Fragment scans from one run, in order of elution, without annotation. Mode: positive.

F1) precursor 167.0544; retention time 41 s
m/z	intensidad
107.0446	16
110.0310	43
120.0764	463
121.0800	42
167.0547	999

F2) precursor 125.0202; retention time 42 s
m/z	intensidad
80.0155	72
84.9544	215
107.0606	70
108.0308	89
125.0192	999

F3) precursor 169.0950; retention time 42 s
m/z	intensidad
111.0188	40
134.0370	40
141.1015	68
152.0110	66
169.0947	999

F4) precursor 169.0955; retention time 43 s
m/z	intensidad
85.9514	60
96.0623	50
125.9832	91
141.1008	56
141.1389	72
155.0485	75
158.0260	100
169.0936	999

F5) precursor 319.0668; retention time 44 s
m/z	intensidad
113.0096	59
134.0550	53
141.0145	68
143.0303	999
144.0315	86
160.0945	62
162.9812	95
188.0518	59
203.0510	53
205.0391	71
258.0532	74
259.0641	59
276.9938	56
319.0665	56

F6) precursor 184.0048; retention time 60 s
m/z	intensidad
84.9547	61
90.9463	64
112.9550	67
130.9639	58
141.9574	254
142.9489	58
143.9501	91
156.9960	76
159.9660	386
165.0553	93
168.0238	64
184.0039	999

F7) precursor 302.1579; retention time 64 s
m/z	intensidad
113.0725	49
129.0488	103
142.9323	52
153.0964	42
168.0626	68
197.0809	120
205.0462	45
215.1215	54
221.0725	80
225.0820	78
239.9234	47
243.0924	54
266.9885	47
276.0730	66
302.1621	999

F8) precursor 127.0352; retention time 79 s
m/z	intensidad
84.9301	56
84.9552	266
87.0076	71
99.0408	424
127.0360	999

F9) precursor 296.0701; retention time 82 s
m/z	intensidad
84.0388	40
130.0453	392
131.0456	136
166.0119	35
166.9940	44
167.0246	999
168.0281	259
169.0207	48
189.0566	35
197.0625	66
210.0136	35
233.0319	39
250.0557	37
278.0612	40

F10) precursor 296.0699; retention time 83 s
m/z	intensidad
88.0345	109
130.0477	335
167.0250	999
168.0247	84
169.0211	63
253.9920	33
296.0692	173

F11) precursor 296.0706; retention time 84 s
m/z	intensidad
84.0395	61
128.9512	38
130.0477	543
149.9584	38
166.0580	52
167.0241	999
168.0265	251
169.0212	118
170.0715	38
197.0667	87
197.9083	57
203.1469	34
214.9706	32
249.0779	34
282.0490	32
290.9475	31
296.0737	173

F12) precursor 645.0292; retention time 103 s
m/z	intensidad
211.0561	246
337.1036	319
338.8444	391
361.6885	579
451.0495	275
466.9593	232
498.8074	275
506.9281	405
508.8479	275
509.0666	478
527.0160	348
546.8092	232
645.0374	999

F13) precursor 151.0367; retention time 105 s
m/z	intensidad
120.0380	72
121.0173	75
122.0580	86
132.0053	57
146.0258	49
151.0365	999

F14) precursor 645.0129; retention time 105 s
m/z	intensidad
276.9231	642
339.0961	892
365.1496	999
383.8564	785
395.1905	820
401.9098	785
490.9675	713
491.8456	571
540.8746	785
643.2156	749

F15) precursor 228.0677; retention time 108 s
m/z	intensidad
116.0663	18
128.9475	19
139.0710	17
150.0543	67
151.0390	31
163.9375	18
170.9817	22
180.0596	22
181.0701	104
181.9594	19
186.9524	19
192.9104	17
198.0741	117
199.0671	22
199.1404	23
214.9998	23
216.9704	48
228.0676	999

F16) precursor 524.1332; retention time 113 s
m/z	intensidad
141.0488	98
152.0697	321
165.0110	89
167.0906	407
184.0923	122
185.1000	65
196.0407	137
197.0428	80
214.0518	999
214.1252	119
215.0549	482
216.0472	68
311.0906	101
392.8186	68
397.8466	68
416.4120	98
426.1303	110
524.1372	152

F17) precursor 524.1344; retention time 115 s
m/z	intensidad
101.0730	68
115.1088	40
138.0863	37
152.0626	38
165.0108	56
167.0907	254
184.0977	161
196.0418	54
197.0440	37
214.0521	999
215.0554	128
216.0492	98
284.0551	41
423.1332	44
428.0527	40
509.8159	38
517.9744	41
524.1386	181

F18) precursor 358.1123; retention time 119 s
m/z	intensidad
105.0316	86
132.0357	165
150.0612	112
154.0864	271
159.0271	76
162.0577	109
164.0688	390
165.0801	86
180.0681	182
181.0442	847
182.0450	103
182.0801	420
183.0520	83
229.0738	106
315.9738	86
340.0962	301
341.1028	96
358.1171	999

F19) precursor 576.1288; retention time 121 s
m/z	intensidad
174.0218	53
180.0642	122
192.0313	75
210.0448	69
218.0101	150
236.0235	174
254.0340	206
272.0442	69
327.1018	91
345.1123	43
346.1178	41
371.0881	36
383.0859	37
397.0717	596
398.0743	122
415.0815	999
416.0880	340
417.0856	45

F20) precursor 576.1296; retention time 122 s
m/z	intensidad
174.0238	44
180.0648	137
192.0349	76
218.0091	53
236.0245	177
237.0249	37
254.0323	255
327.1122	47
328.1000	33
345.1069	40
371.0921	63
397.0711	547
398.0761	34
415.0817	999
416.0827	224

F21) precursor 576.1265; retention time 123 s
m/z	intensidad
105.0306	45
174.0143	47
180.0617	94
192.0303	103
236.0198	130
254.0317	148
258.0296	39
296.0457	47
327.1045	103
345.1128	69
371.0929	142
397.0706	484
398.0669	43
399.0237	49
415.0823	999
416.0919	83
417.0865	46
458.4812	39

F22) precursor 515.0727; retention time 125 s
m/z	intensidad
135.0545	110
244.0344	79
268.1028	115
282.1227	483
283.1274	463
314.1018	170
315.0970	67
337.1040	207
348.0663	149
352.1822	74
363.0780	183
395.0625	151
396.1865	74
403.6868	72
435.1154	999
436.1074	211
437.1360	70
488.1771	77

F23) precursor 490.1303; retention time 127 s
m/z	intensidad
191.1575	143
199.0189	102
221.1246	75
223.9840	72
248.9090	95
267.0538	109
281.1141	167
290.9849	68
314.0953	795
314.1509	92
315.0950	130
316.0970	102
332.9907	75
341.0532	106
389.0508	68
393.0779	102
437.6819	106
490.1296	999

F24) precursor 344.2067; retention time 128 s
m/z	intensidad
85.0221	44
91.0484	45
109.0629	41
123.1106	42
135.0409	35
144.0075	36
163.0761	92
165.0894	57
166.0928	69
202.0408	38
223.8768	54
240.9995	50
261.0766	39
285.1411	38
300.0647	47
301.0228	42
318.1003	41
344.2059	999

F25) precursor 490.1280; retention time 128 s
m/z	intensidad
149.0564	73
167.8385	67
237.0399	73
256.1024	59
300.0753	67
313.0827	109
314.0935	918
315.0938	283
326.0717	73
331.8675	67
335.0507	62
370.0917	98
375.0572	62
393.0928	64
461.1837	95
464.4629	62
487.5578	59
490.1296	999

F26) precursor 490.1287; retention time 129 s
m/z	intensidad
120.0961	44
131.0838	55
182.0756	46
238.0571	41
244.1709	64
263.1038	39
281.1142	79
297.0907	42
311.0722	39
314.0947	999
316.0855	88
316.1103	90
334.0630	41
338.1088	49
384.0249	48
407.9468	39
427.8163	41
490.1310	927

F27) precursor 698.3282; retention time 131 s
m/z	intensidad
258.1840	105
434.2177	999
435.2209	265
436.2255	43

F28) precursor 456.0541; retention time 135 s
m/z	intensidad
181.0048	83
212.0355	216
214.9896	77
216.0678	74
239.1268	99
265.1193	136
266.1219	157
278.0761	83
300.1047	133
332.1105	102
342.8948	83
343.1180	83
359.4054	83
376.0969	999
377.0986	419
378.0992	130
453.2246	324
456.0542	614

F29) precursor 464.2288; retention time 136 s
m/z	intensidad
199.0723	18
231.1389	27
252.1114	25
268.1411	22
269.1059	20
288.1957	243
289.1964	55
290.2026	24
291.0291	20
298.1186	89
299.1209	39
306.0491	19
313.1422	107
314.1460	21
344.0805	20
344.1095	43
443.2386	23
464.2284	999

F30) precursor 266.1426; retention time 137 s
m/z	intensidad
85.0240	289
105.0309	94
129.0614	50
130.0499	211
136.0716	74
147.0780	66
160.0659	50
163.0059	82
169.0547	52
176.0852	113
181.0170	72
183.9373	72
187.9580	50
195.9546	64
207.0614	165
249.0936	48
249.1112	58
266.1389	999

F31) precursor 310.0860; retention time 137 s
m/z	intensidad
130.0465	247
181.0412	999
182.0445	116
310.0855	191

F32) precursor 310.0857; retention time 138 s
m/z	intensidad
88.0339	57
130.0467	354
181.0407	999
182.0441	110
183.0375	46
310.0857	142

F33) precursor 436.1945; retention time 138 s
m/z	intensidad
107.0440	27
127.0345	56
133.0613	79
141.0131	27
194.0975	31
199.1098	37
201.1280	126
215.1501	38
234.9185	27
258.1852	85
260.1665	231
270.0756	34
315.0403	35
355.0972	32
411.0465	28
434.1796	43
434.2159	137
436.1979	999

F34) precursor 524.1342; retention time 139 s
m/z	intensidad
150.0866	35
165.0660	42
166.0865	38
168.1016	35
181.0035	38
182.0602	125
284.1387	81
313.1451	48
346.1228	890
347.1255	132
348.1043	277
349.1123	45
522.1555	999
524.1346	708

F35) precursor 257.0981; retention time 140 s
m/z	intensidad
83.0176	53
85.0193	59
129.0498	57
133.9808	119
135.0769	57
169.0990	43
177.0660	71
179.0701	37
180.9882	66
187.0292	57
199.0968	82
214.9710	39
216.9790	39
257.0967	999

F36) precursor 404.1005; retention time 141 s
m/z	intensidad
129.0175	29
129.0499	32
163.1114	30
164.0785	29
189.1272	29
193.1120	39
195.0997	31
198.0775	32
207.1359	49
228.0702	475
229.0640	46
299.0683	35
304.0768	29
339.0642	35
347.9958	36
360.0810	29
362.0406	32
404.1020	999

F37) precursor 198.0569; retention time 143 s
m/z	intensidad
85.0133	113
138.0620	82
152.0114	103
164.0094	110
164.0638	68
164.9903	72
167.9934	68
169.0554	65
174.9719	79
179.1353	72
180.0250	86
180.0466	280
181.0538	89
188.0306	65
198.0550	999

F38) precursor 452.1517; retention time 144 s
m/z	intensidad
133.0749	100
137.0584	109
142.9365	131
149.0832	109
152.0884	134
153.0916	78
165.0935	128
267.1324	159
285.1400	417
299.1570	274
300.1666	738
316.0063	109
318.9877	112
330.9856	81
331.1369	187
342.8965	90
379.1199	81
452.1499	999

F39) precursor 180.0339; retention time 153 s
m/z	intensidad
106.0579	14
107.0711	27
116.0653	14
122.0561	112
123.0585	16
124.0675	19
135.0684	15
139.0609	84
150.0536	214
151.0546	31
152.0627	18
153.0091	23
156.0350	20
163.0604	89
165.0106	335
166.0522	37
168.0630	132
180.0340	999

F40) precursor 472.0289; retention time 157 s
m/z	intensidad
128.0633	92
163.0583	77
181.0494	212
206.0150	111
212.0360	999
214.0424	175
225.1056	77
236.0923	83
268.0814	77
268.1071	108
282.1289	101
293.1305	135
296.0725	77
300.1232	95
312.1003	83
328.1305	111
392.0787	384
469.7090	92

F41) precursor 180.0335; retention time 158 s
m/z	intensidad
105.0285	62
107.0836	79
123.1039	90
137.0202	55
163.0423	121
165.0094	214
168.0457	100
180.0345	999

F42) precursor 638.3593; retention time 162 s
m/z	intensidad
185.1635	116
187.1042	115
214.0888	199
232.0916	415
285.1571	111
303.1725	95
313.1478	387
328.7081	122
331.1686	156
465.7368	97
486.3076	146
543.3285	178
545.3405	107
613.3687	201
626.6753	107
632.3585	93
632.9999	97
638.3552	999

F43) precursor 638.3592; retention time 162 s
m/z	intensidad
145.0548	119
159.1104	102
187.1069	95
232.0939	184
313.1521	148
331.1637	196
444.2434	121
486.3011	85
501.2679	64
515.7786	62
543.3265	207
569.8367	62
613.8743	61
632.0305	68
632.3538	182
632.6887	129
635.3159	73
638.3599	999

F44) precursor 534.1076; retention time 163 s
m/z	intensidad
181.1246	72
218.2101	74
248.0856	69
291.0763	72
297.0687	85
303.0611	72
306.9736	74
312.0687	128
323.0667	90
326.9742	82
337.0993	105
340.0657	791
342.0626	203
343.0695	85
358.0790	244
360.0756	110
532.1558	131
534.1097	999

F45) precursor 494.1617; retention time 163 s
m/z	intensidad
123.0586	55
149.0774	100
152.0868	168
165.0960	84
170.0589	49
255.2205	62
269.1194	53
281.1496	77
285.1414	652
286.1380	119
291.0677	51
299.1586	51
300.1654	877
301.1672	269
331.1250	64
479.2827	82
492.1454	62
494.1581	999

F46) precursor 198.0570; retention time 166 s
m/z	intensidad
86.0809	67
107.0832	110
136.9297	70
150.0878	107
151.0416	97
151.0881	80
152.0448	53
154.9660	70
165.1522	90
166.0655	94
167.0352	63
168.1364	84
174.9721	167
180.0397	174
184.0290	53
186.8781	124
192.9878	110
198.0549	999

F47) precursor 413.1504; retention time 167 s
m/z	intensidad
122.0236	389
157.0966	127
159.0278	95
199.1496	138
205.1104	92
232.1070	199
235.1694	135
239.1190	481
246.1163	138
253.1149	233
260.1203	173
272.1641	115
274.1215	999
275.1213	101
283.1278	648
284.1301	86
292.1357	173
333.1284	86

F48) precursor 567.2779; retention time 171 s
m/z	intensidad
81.0657	95
287.1089	82
305.0666	88
307.9708	82
334.0442	69
381.0963	72
385.9303	102
388.2183	82
389.2335	124
391.2432	999
392.2490	321
401.1107	88
423.9837	154
503.0713	79
506.9290	82
525.1027	88
542.9637	98
567.2777	806

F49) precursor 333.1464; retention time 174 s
m/z	intensidad
120.0793	29
136.0722	32
149.0576	36
150.0897	71
151.0942	58
152.0854	145
168.0990	31
182.0623	302
183.0651	58
184.0557	30
271.2052	31
291.1206	34
300.1668	87
301.1646	37
313.2140	37
331.1334	139
331.2296	75
333.1465	999

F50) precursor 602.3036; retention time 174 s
m/z	intensidad
125.0927	99
126.0494	207
127.0590	147
138.0528	124
144.0652	233
168.0621	303
186.0752	201
204.0872	999
222.0940	377
274.9889	89
313.2171	284
331.2290	456
345.0441	102
349.2420	201
350.2339	99
425.3171	112
482.0348	89
499.9842	99

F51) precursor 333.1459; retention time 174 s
m/z	intensidad
120.0763	25
149.0573	123
150.0894	80
151.0978	64
152.0866	65
169.1237	19
182.0616	195
183.0645	47
251.0038	14
264.1046	15
283.1244	21
299.1490	14
300.1657	97
314.2215	16
316.1067	16
331.1304	275
331.2231	73
333.1457	999

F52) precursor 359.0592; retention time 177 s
m/z	intensidad
135.1218	37
152.0259	34
163.0710	126
167.0926	37
222.0574	48
236.0823	43
237.1007	43
273.0553	54
275.0886	34
287.0781	43
297.0559	241
299.0661	48
316.0711	38
316.1006	59
316.1234	49
323.1899	37
357.1895	38
359.0603	999

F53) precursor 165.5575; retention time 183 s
m/z	intensidad
79.0467	203
84.9525	471
101.0675	162
102.9649	292
114.0255	195
126.0615	999
138.0618	309
139.0477	284
143.0195	195
143.9967	187
148.0763	869
149.0977	227
154.0482	260
155.0485	382
162.0090	179

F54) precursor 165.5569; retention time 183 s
m/z	intensidad
100.0563	927
125.0547	253
125.9799	229
126.0612	999
130.0549	313
142.0442	409
146.0382	385
147.0388	470
148.0658	770
151.0071	349
153.0430	205
156.0628	325
157.0438	337

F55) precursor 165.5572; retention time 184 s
m/z	intensidad
95.0407	682
100.0612	707
117.0508	560
125.0441	414
125.9839	414
129.0254	414
131.0507	731
145.0442	536
154.0568	853
157.0434	999

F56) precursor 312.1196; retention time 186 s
m/z	intensidad
85.0236	365
121.0985	74
122.1014	28
131.0836	31
144.1000	26
149.0609	25
157.0473	37
230.0573	33
235.1117	25
251.1283	155
270.0876	25
271.0853	26
277.1568	37
310.2022	810
312.1198	999

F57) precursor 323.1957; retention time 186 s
m/z	intensidad
148.0553	42
158.0608	41
170.9939	42
184.0809	58
194.9590	60
200.9350	50
213.1265	136
215.0688	42
215.1408	46
216.1431	42
227.1437	106
236.9484	46
236.9976	44
274.0271	48
287.2179	147
304.1688	46
307.2377	58
323.1965	999

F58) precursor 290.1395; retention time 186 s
m/z	intensidad
89.0527	64
94.0269	64
117.0696	64
153.1236	78
166.0869	198
185.0146	61
213.1242	152
214.1337	73
215.1383	154
216.1451	159
219.1262	95
221.1209	71
227.1079	71
228.1316	64
237.1487	81
271.1971	113
288.1974	999
290.1395	132

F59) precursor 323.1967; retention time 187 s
m/z	intensidad
119.0832	71
147.0795	71
147.9971	73
160.9956	54
171.0804	97
177.1340	60
185.0919	75
213.1255	235
227.1432	157
241.1702	62
242.1562	47
265.0534	73
265.0916	52
270.8881	47
293.1389	88
321.1721	52
321.2111	108
323.1957	999

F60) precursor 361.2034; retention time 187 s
m/z	intensidad
139.0701	113
149.0586	96
149.0773	117
164.1120	93
167.1048	172
175.0178	86
187.0578	89
212.0157	89
227.1243	103
229.1209	96
230.1313	93
251.1393	93
268.1613	96
290.9713	175
318.1337	89
323.1716	110
325.1823	127
361.2008	999

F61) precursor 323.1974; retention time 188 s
m/z	intensidad
134.9917	62
135.1154	79
173.0841	65
207.1025	121
213.1307	71
214.9821	68
215.1396	107
224.1258	87
225.0793	65
227.1425	96
255.2060	116
274.1433	116
276.1122	65
277.0878	65
299.1000	85
320.1465	90
321.1765	99
323.1977	999

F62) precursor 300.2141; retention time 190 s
m/z	intensidad
85.0217	999
131.0787	433
142.9294	600
144.9701	300
164.0803	500
219.1406	433
230.0309	732
232.9833	383
241.1408	800
242.1487	533
251.0895	433
255.1036	317
259.0184	500
263.1597	516
281.2222	283

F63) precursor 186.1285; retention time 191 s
m/z	intensidad
75.0202	82
98.9814	72
107.0478	57
117.9567	57
127.0904	251
134.9607	126
140.1088	88
143.0895	69
144.9802	57
145.1045	151
146.0998	50
163.1120	999
163.9390	63
172.9138	50
181.0080	60
181.1242	311
182.1252	57
186.1250	173

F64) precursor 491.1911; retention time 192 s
m/z	intensidad
136.9935	62
169.0618	112
201.0846	59
207.1322	87
217.0292	65
229.0850	300
314.1712	298
315.1584	342
316.1562	379
332.9735	62
374.8918	79
402.1347	104
433.1420	76
471.1965	79
473.1695	70
480.0765	65
488.2910	67
491.1878	999

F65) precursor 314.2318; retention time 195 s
m/z	intensidad
85.0245	158
105.0317	58
147.0960	50
149.0375	58
149.0578	653
150.0585	64
213.0173	67
243.1261	107
253.1438	117
255.1149	49
255.1585	93
256.1638	75
257.0649	53
275.0194	55
286.1534	99
297.1206	55
312.2138	180
314.2350	999

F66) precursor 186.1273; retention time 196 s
m/z	intensidad
75.0190	147
76.0208	51
83.0712	51
89.0382	43
99.0775	57
107.0460	87
108.0460	43
121.0965	60
127.0904	260
140.9548	89
145.1025	264
146.1041	107
163.0000	81
163.1137	999
163.9348	38
164.1132	185
178.9865	68
181.1259	187

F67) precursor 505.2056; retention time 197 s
m/z	intensidad
139.0683	95
163.1152	78
165.0589	95
195.9670	138
207.1062	88
224.9155	152
269.1523	125
273.1836	81
293.1017	78
295.2285	84
309.1859	78
329.1712	240
330.1910	108
367.1219	149
412.0358	101
446.8673	81
463.1640	95
505.2019	999

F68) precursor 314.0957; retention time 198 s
m/z	intensidad
81.0638	67
85.0222	69
105.0315	68
109.0626	46
143.0807	36
145.0897	35
149.0559	356
155.9724	33
174.1236	50
181.0395	61
213.0020	39
227.1095	40
253.1451	72
255.1180	78
255.1559	89
267.0688	38
312.2167	321
314.0984	999

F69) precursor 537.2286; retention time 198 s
m/z	intensidad
176.9360	89
298.1852	108
316.1884	118
322.2689	121
325.1813	321
326.1818	130
341.1710	181
343.1934	999
344.1947	197
361.1096	127
361.2003	124
362.2167	181
419.1781	89
499.3342	102
499.3830	99
519.2286	134
535.1495	105
535.2766	92

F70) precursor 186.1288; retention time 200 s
m/z	intensidad
75.0191	78
103.9730	67
107.0449	59
127.0895	71
128.0878	44
128.9501	40
145.1028	248
156.9715	44
163.0619	38
163.1111	999
164.1162	38
181.0003	57
181.1229	325
186.1307	311

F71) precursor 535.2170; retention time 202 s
m/z	intensidad
154.1325	103
195.0986	109
213.0921	93
241.1126	86
295.1709	169
300.1577	89
308.2677	83
313.1733	126
325.1754	215
341.1748	357
342.1811	278
357.1783	89
359.1886	999
360.1877	341
419.0065	86
436.0743	109
514.1747	89
519.2243	189

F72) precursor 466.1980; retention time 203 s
m/z	intensidad
149.1297	51
172.9705	64
188.0956	75
217.0370	75
241.1326	58
254.1166	49
269.1827	58
285.1214	135
285.9937	113
289.1793	60
313.1091	55
331.1250	75
335.2409	51
342.1335	51
406.1765	75
431.3357	73
449.1415	53
466.2017	999

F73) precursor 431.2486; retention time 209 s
m/z	intensidad
134.9505	68
159.1028	74
161.1340	71
174.1355	80
202.1712	83
209.1127	108
212.9956	71
219.1772	86
223.1075	77
235.1344	86
255.2109	999
256.2107	184
261.1323	111
304.9406	71
321.1314	126
350.1523	74
389.1087	105
431.2448	538

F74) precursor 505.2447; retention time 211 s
m/z	intensidad
159.0334	82
160.0346	71
169.1157	79
209.1151	93
230.9430	76
251.1248	71
293.1805	65
303.1889	90
313.2386	65
324.8157	68
329.2110	999
330.2177	232
331.1899	194
337.1180	71
351.2013	68
358.1034	93
422.9780	68
487.2128	87

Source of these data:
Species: Homo sapiens
Mass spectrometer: maXis
Study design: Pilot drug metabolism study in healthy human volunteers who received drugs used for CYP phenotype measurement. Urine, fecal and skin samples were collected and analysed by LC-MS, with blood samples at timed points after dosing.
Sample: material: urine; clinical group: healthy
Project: DrugMetabolism
